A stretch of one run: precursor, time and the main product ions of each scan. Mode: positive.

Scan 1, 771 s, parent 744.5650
(744.5701 52)
(603.5438 2)
(185.0799 2)
(184.0762 100)
(125.0019 25)
(104.1090 4)
(98.9861 3)
(95.0877 1)
(86.0983 38)
(81.0720 1)
(71.0747 4)
(67.0559 1)
(60.0825 9)
(56.0511 1)

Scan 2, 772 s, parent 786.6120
(786.6095 65)
(186.0804 1)
(185.0794 3)
(184.0762 100)
(125.0019 25)
(104.1090 2)
(98.9862 3)
(87.1015 1)
(86.0983 42)
(71.0747 4)
(60.0825 10)
(56.0513 1)

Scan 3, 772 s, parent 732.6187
(185.0797 7)
(184.0761 100)
(125.0019 24)
(104.1089 3)
(98.9861 4)
(87.1015 2)
(86.0983 37)
(71.0747 4)
(60.0825 8)

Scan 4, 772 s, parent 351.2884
(342.7839 5)
(342.2831 14)
(264.2724 3)
(263.2602 7)
(262.2569 42)
(256.2675 4)
(185.0798 4)
(184.0762 100)
(125.0019 17)
(98.9861 2)
(97.1031 2)
(95.0875 3)
(86.0983 26)
(83.0875 2)
(82.0671 9)
(81.0717 3)
(71.0874 4)
(69.0716 5)
(67.0560 3)
(60.0826 6)
(57.0716 7)
(55.0559 7)

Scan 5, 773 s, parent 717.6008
(717.6015 54)
(576.5150 1)
(184.0762 100)
(125.0019 24)
(104.1088 3)
(98.9861 3)
(86.0983 36)
(71.0748 4)
(60.0825 8)

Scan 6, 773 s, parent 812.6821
(186.0807 4)
(185.0797 13)
(184.0762 100)
(127.0062 1)
(126.0053 1)
(125.0019 29)
(104.1090 3)
(98.9861 4)
(87.1016 5)
(86.0984 42)
(71.0748 5)
(60.0825 10)
(56.0512 1)

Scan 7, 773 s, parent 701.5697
(701.5688 57)
(184.0762 100)
(125.0019 24)
(104.1090 3)
(98.9861 3)
(86.0983 34)
(71.0747 3)
(60.0825 7)

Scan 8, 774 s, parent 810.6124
(810.6112 59)
(185.0794 2)
(184.0762 100)
(125.0019 25)
(104.1090 2)
(98.9861 3)
(86.0983 39)
(71.0747 4)
(60.0825 8)

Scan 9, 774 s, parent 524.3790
(524.3787 100)
(506.3671 3)
(341.3106 2)
(184.0761 72)
(163.0179 1)
(125.0019 20)
(104.1090 65)
(98.9861 2)
(95.0872 1)
(86.0983 36)
(85.1030 1)
(71.0872 1)
(71.0748 4)
(60.0825 12)
(58.0668 1)
(57.0716 2)

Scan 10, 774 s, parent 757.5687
(185.0798 9)
(184.0762 100)
(125.0019 26)
(104.1090 4)
(98.9861 3)
(87.1016 4)
(86.0983 42)
(71.0747 4)
(60.0825 9)

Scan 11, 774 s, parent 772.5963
(772.5956 56)
(185.0797 2)
(184.0762 100)
(125.0019 23)
(104.1090 4)
(98.9861 3)
(86.0983 41)
(71.0748 4)
(60.0825 9)
(56.0512 1)

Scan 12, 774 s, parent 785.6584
(186.0807 2)
(185.0797 12)
(184.0762 100)
(126.0054 2)
(125.0019 28)
(104.1090 3)
(98.9861 4)
(87.1016 5)
(86.0983 41)
(71.0748 5)
(60.0825 9)
(56.0511 1)

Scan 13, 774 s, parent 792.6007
(792.5988 68)
(651.5433 3)
(185.0801 2)
(184.0762 100)
(125.0019 26)
(104.1088 4)
(98.9861 3)
(95.0876 2)
(91.0561 1)
(86.0983 43)
(81.0717 2)
(79.0562 1)
(71.0872 1)
(71.0748 5)
(67.0560 2)
(60.0825 9)
(57.0717 2)
(56.0511 1)

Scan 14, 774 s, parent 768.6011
(768.5977 61)
(627.5425 4)
(184.0762 100)
(125.0019 22)
(104.1091 3)
(98.9862 3)
(95.0877 1)
(91.0560 1)
(86.0983 40)
(81.0718 2)
(71.0873 1)
(71.0748 4)
(67.0560 2)
(60.0825 8)
(57.0716 2)

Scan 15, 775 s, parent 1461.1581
(1461.1580 22)
(185.0797 2)
(184.0762 100)
(125.0019 27)
(104.1090 4)
(98.9861 6)
(86.0984 40)
(71.0748 6)
(60.0825 9)
(56.0512 2)

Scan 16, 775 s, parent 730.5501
(185.0798 8)
(184.0763 100)
(125.0020 23)
(104.1091 4)
(98.9862 3)
(87.1017 3)
(86.0984 37)
(71.0748 3)
(60.0825 8)

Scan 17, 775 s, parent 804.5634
(804.5629 100)
(621.4942 3)
(313.2794 2)
(184.0762 22)
(146.9840 25)
(125.0020 6)
(109.1032 2)
(105.0719 3)
(104.1087 2)
(95.0875 5)
(93.0718 3)
(91.0562 5)
(86.0984 31)
(85.1029 2)
(81.0717 5)
(79.0560 3)
(71.0874 4)
(71.0748 6)
(67.0560 5)
(60.0825 2)
(57.0716 6)
(55.0559 2)

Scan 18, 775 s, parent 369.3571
(369.3568 100)
(175.1513 6)
(161.1350 17)
(149.1348 7)
(147.1190 24)
(135.1190 13)
(133.1034 6)
(123.1188 7)
(121.1032 7)
(119.0878 8)
(109.1032 17)
(107.0875 9)
(105.0717 10)
(95.0875 21)
(93.0718 9)
(83.0875 8)
(81.0718 21)
(71.0873 6)
(69.0718 8)
(67.0560 10)
(57.0715 6)
(55.0558 6)

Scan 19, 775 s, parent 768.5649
(627.5433 5)
(184.0763 100)
(125.0019 25)
(104.1090 4)
(98.9861 3)
(95.0874 2)
(91.0561 2)
(86.0984 41)
(81.0718 1)
(71.0874 2)
(71.0748 4)
(67.0561 2)
(60.0825 9)
(57.0716 2)

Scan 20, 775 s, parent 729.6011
(729.6021 53)
(184.0762 100)
(125.0019 22)
(104.1089 3)
(98.9861 3)
(86.0984 35)
(71.0747 3)
(60.0825 8)

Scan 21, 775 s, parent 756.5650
(756.5641 61)
(184.0762 100)
(125.0019 24)
(104.1089 3)
(98.9861 3)
(86.0983 40)
(71.0748 4)
(60.0825 8)

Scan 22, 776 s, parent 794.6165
(794.6160 60)
(184.0762 100)
(125.0019 25)
(104.1090 3)
(98.9861 3)
(86.0984 39)
(71.0748 4)
(60.0825 9)

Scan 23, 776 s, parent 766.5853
(766.5845 58)
(625.5240 2)
(184.0762 100)
(125.0019 26)
(104.1091 3)
(98.9861 4)
(95.0875 1)
(91.0563 1)
(86.0984 42)
(81.0719 2)
(79.0561 1)
(71.0748 5)
(67.0560 1)
(60.0825 9)
(57.0716 1)
(56.0511 1)

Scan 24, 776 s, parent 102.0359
(88.0250 5)
(87.0698 28)
(85.0303 100)
(84.0825 1)
(84.0464 11)
(79.0196 2)
(74.0983 3)
(74.0619 18)
(70.0142 1)
(61.0414 6)
(61.0301 2)
(60.0461 15)
(59.0746 3)
(58.0668 7)
(57.0716 1)
(57.0352 13)
(56.9665 10)
(56.0512 13)

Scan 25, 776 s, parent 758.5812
(758.5802 68)
(184.0762 100)
(125.0019 22)
(104.1090 3)
(98.9861 3)
(86.0984 37)
(71.0748 4)
(60.0825 8)

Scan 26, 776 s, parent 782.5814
(782.5805 80)
(184.0762 100)
(125.0019 27)
(104.1090 3)
(98.9860 3)
(86.0983 43)
(71.0748 5)
(60.0825 9)

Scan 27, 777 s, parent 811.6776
(185.0797 10)
(184.0762 100)
(125.0019 28)
(104.1090 2)
(98.9861 4)
(87.1016 4)
(86.0984 41)
(71.0748 4)
(60.0825 9)
(56.0512 1)

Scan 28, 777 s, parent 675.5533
(675.5533 45)
(184.0762 100)
(125.0019 22)
(104.1090 3)
(98.9861 3)
(86.0984 33)
(71.0748 3)
(60.0825 8)

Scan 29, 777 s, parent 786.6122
(786.6101 60)
(186.0810 1)
(185.0798 3)
(184.0762 100)
(125.0019 27)
(104.1091 3)
(98.9862 4)
(87.1016 1)
(86.0984 39)
(71.0748 5)
(60.0825 9)

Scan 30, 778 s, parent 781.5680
(781.5650 86)
(185.0797 10)
(184.0761 100)
(146.9839 11)
(126.0052 1)
(125.0019 28)
(109.1030 1)
(104.1089 3)
(98.9860 4)
(95.0875 3)
(87.1015 5)
(86.0983 45)
(81.0717 3)
(71.0874 1)
(71.0748 6)
(67.0559 2)
(60.0825 8)
(57.0716 2)
(56.0512 2)

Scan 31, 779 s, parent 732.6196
(185.0798 7)
(184.0762 100)
(125.0019 24)
(104.1090 3)
(98.9861 3)
(87.1017 2)
(86.0984 36)
(71.0748 4)
(60.0825 8)

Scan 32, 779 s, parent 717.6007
(717.6009 51)
(576.5184 1)
(185.0796 1)
(184.0762 100)
(125.0019 24)
(104.1089 3)
(98.9861 3)
(86.0983 34)
(71.0748 3)
(60.0825 7)

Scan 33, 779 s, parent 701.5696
(701.5690 54)
(184.0762 100)
(125.0019 22)
(104.1090 2)
(98.9860 2)
(86.0983 32)
(71.0748 3)
(60.0825 8)

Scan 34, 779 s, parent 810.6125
(810.6113 68)
(185.0797 2)
(184.0762 100)
(125.0019 25)
(104.1091 2)
(98.9860 4)
(86.0983 42)
(71.0747 4)
(60.0825 9)

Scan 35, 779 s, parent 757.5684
(185.0797 10)
(184.0761 100)
(126.0055 1)
(125.0019 27)
(104.1089 4)
(98.9860 4)
(87.1016 4)
(86.0983 43)
(71.0747 4)
(60.0825 9)

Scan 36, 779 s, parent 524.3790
(524.3787 100)
(506.3676 3)
(341.3100 2)
(184.0762 80)
(125.0019 20)
(104.1090 68)
(98.9861 2)
(86.0983 39)
(71.0873 2)
(71.0747 4)
(60.0825 11)
(58.0670 1)
(57.0715 2)

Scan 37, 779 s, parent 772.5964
(772.5961 55)
(185.0798 2)
(184.0762 100)
(125.0019 23)
(104.1090 4)
(98.9861 3)
(87.1017 1)
(86.0984 39)
(71.0748 4)
(60.0825 9)

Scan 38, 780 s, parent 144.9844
(144.9843 23)
(127.0410 6)
(121.9682 100)
(103.9575 6)
(99.1019 1)
(99.0460 22)
(93.0386 1)
(85.0303 2)
(81.0353 2)
(80.9416 2)
(71.0510 6)
(62.9308 29)
(58.0669 1)
(57.0353 2)

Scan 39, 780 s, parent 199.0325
(199.0323 5)
(176.9747 5)
(176.0161 46)
(169.9799 5)
(158.9639 7)
(158.0052 44)
(153.9585 4)
(148.0207 18)
(146.9635 12)
(135.9473 5)
(130.0099 9)
(128.9529 12)
(125.0046 100)
(120.0257 4)
(106.9939 36)
(100.0777 8)
(97.0096 23)
(88.9703 3)
(78.9988 8)
(74.0983 30)
(72.0462 2)
(55.9360 8)

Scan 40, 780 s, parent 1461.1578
(1461.1569 22)
(185.0795 2)
(184.0762 100)
(125.0019 27)
(104.1090 3)
(98.9861 6)
(86.0983 41)
(71.0747 6)
(60.0825 9)
(56.0511 2)

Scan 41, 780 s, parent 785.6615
(186.0806 3)
(185.0798 13)
(184.0762 100)
(126.0053 1)
(125.0019 25)
(104.1091 3)
(98.9861 4)
(87.1016 5)
(86.0983 39)
(71.0748 4)
(60.0825 9)
(56.0511 1)

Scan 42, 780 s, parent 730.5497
(185.0797 9)
(184.0762 100)
(125.0019 23)
(104.1089 4)
(98.9862 3)
(87.1016 3)
(86.0984 37)
(71.0748 4)
(60.0825 9)

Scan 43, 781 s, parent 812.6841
(186.0806 3)
(185.0797 13)
(184.0762 100)
(126.0052 1)
(125.0019 27)
(104.1090 3)
(98.9861 3)
(87.1016 5)
(86.0983 41)
(71.0748 5)
(60.0825 10)
(56.0512 1)

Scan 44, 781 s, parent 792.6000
(792.5988 64)
(651.5442 3)
(185.0796 2)
(184.0762 100)
(125.0019 27)
(104.1090 3)
(98.9862 4)
(91.0562 1)
(86.0983 41)
(81.0718 1)
(79.0560 1)
(71.0873 1)
(71.0748 5)
(67.0560 1)
(60.0825 9)
(57.0716 2)
(56.0511 1)

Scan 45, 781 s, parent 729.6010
(729.6014 57)
(184.0762 100)
(125.0019 23)
(104.1089 3)
(98.9861 3)
(86.0983 37)
(71.0747 3)
(60.0825 9)

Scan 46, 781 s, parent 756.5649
(756.5646 60)
(184.0762 100)
(125.0019 24)
(104.1089 3)
(98.9862 3)
(86.0984 39)
(71.0748 4)
(60.0825 9)
(56.0512 1)

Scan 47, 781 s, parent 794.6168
(794.6158 58)
(184.0763 100)
(125.0019 25)
(104.1090 3)
(98.9861 3)
(86.0984 39)
(71.0748 4)
(60.0825 8)

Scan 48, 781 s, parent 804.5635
(804.5627 100)
(621.4936 4)
(184.0762 21)
(146.9840 26)
(125.0019 7)
(119.0876 2)
(109.1030 2)
(105.0719 3)
(95.0875 5)
(93.0719 2)
(91.0562 5)
(86.0983 32)
(85.1031 2)
(83.0875 2)
(81.0717 5)
(79.0561 3)
(71.0874 4)
(71.0748 6)
(69.0717 2)
(67.0560 4)
(57.0716 5)
(55.0559 2)

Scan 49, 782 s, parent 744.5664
(744.5698 49)
(603.5433 2)
(185.0801 2)
(184.0762 100)
(125.0019 24)
(104.1090 3)
(98.9862 3)
(95.0875 1)
(86.0984 38)
(81.0719 1)
(71.0748 4)
(67.0561 1)
(60.0825 8)

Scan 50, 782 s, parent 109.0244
(109.0245 12)
(106.9649 2)
(98.0155 21)
(96.0111 8)
(95.0136 12)
(89.0103 4)
(88.9547 2)
(87.0060 55)
(86.0083 100)
(84.0049 4)
(81.0718 2)
(78.0007 6)
(77.0029 9)
(74.9994 4)
(71.9419 2)
(70.9435 2)
(67.0559 7)

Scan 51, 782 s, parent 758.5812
(758.5807 63)
(184.0763 100)
(125.0020 28)
(104.1090 3)
(98.9862 3)
(86.0984 42)
(71.0748 4)
(60.0825 9)
(56.0512 1)

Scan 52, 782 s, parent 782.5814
(782.5809 80)
(184.0763 100)
(125.0020 31)
(104.1090 3)
(98.9862 4)
(86.0984 45)
(71.0748 5)
(60.0825 9)
(56.0511 1)

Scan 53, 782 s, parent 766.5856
(766.5844 64)
(625.5253 3)
(184.0762 100)
(125.0019 26)
(104.1090 3)
(98.9861 3)
(95.0875 1)
(91.0562 1)
(86.0984 42)
(81.0719 2)
(71.0748 4)
(67.0560 2)
(60.0825 9)
(57.0717 2)
(56.0512 1)

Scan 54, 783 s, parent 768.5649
(627.5443 4)
(184.0762 100)
(125.0019 27)
(104.1089 3)
(98.9861 3)
(95.0875 2)
(91.0562 2)
(86.0984 44)
(81.0719 2)
(79.0560 1)
(71.0873 1)
(71.0747 4)
(67.0560 2)
(60.0825 9)
(57.0716 2)
(56.0512 1)

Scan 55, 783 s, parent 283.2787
(283.2787 100)
(260.8991 1)
(259.8983 5)
(254.9208 1)
(241.8881 2)
(236.8812 3)
(231.9033 3)
(226.8979 2)
(224.8810 1)
(208.8863 4)
(201.1993 18)
(158.1928 15)
(109.1031 1)
(100.1141 12)
(85.1032 3)
(83.0875 7)
(71.0874 4)
(69.0715 1)
(67.0560 1)
(61.0414 3)
(57.0716 10)
(55.0560 5)

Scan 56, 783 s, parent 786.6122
(786.6102 63)
(185.0797 3)
(184.0763 100)
(125.0020 24)
(104.1090 3)
(98.9862 3)
(87.1017 1)
(86.0984 40)
(71.0748 4)
(60.0825 9)

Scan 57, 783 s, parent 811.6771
(185.0797 10)
(184.0762 100)
(125.0019 28)
(104.1089 3)
(98.9861 4)
(87.1016 4)
(86.0984 42)
(71.0748 4)
(60.0825 9)
(56.0511 1)

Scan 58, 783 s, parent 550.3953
(550.3949 100)
(532.3827 3)
(367.3270 1)
(184.0762 73)
(125.0019 19)
(104.1090 69)
(98.9863 2)
(95.0875 1)
(86.0984 39)
(83.0876 1)
(71.0748 3)
(69.0716 2)
(60.0825 14)
(58.0670 1)
(56.0513 1)
(55.0559 1)

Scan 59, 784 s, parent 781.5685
(781.5657 86)
(758.5804 1)
(185.0798 10)
(184.0763 100)
(146.9840 13)
(125.0020 27)
(104.1091 4)
(98.9862 4)
(95.0875 3)
(87.1017 5)
(86.0984 48)
(83.0874 1)
(81.0718 4)
(71.0872 2)
(71.0748 6)
(69.0717 1)
(67.0560 3)
(60.0826 8)
(57.0716 3)
(56.0512 1)
(55.0559 1)

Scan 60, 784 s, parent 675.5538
(675.5535 45)
(184.0763 100)
(125.0019 22)
(104.1091 3)
(98.9861 3)
(86.0984 32)
(71.0748 3)
(60.0825 7)

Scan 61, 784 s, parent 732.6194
(185.0797 7)
(184.0762 100)
(125.0019 23)
(104.1090 3)
(98.9861 3)
(87.1016 2)
(86.0984 37)
(71.0748 3)
(60.0825 8)

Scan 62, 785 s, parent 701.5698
(701.5693 58)
(184.0762 100)
(125.0020 25)
(104.1091 3)
(98.9861 3)
(86.0984 37)
(71.0748 3)
(60.0825 7)

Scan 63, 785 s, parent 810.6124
(810.6116 50)
(185.0799 2)
(184.0763 100)
(125.0020 25)
(104.1090 3)
(98.9861 3)
(86.0984 41)
(71.0748 4)
(60.0825 9)

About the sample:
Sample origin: Homo sapiens
Study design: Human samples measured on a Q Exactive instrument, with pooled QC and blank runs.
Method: Q Exactive
Data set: data grenoble-08-06-2020-blabla
Repository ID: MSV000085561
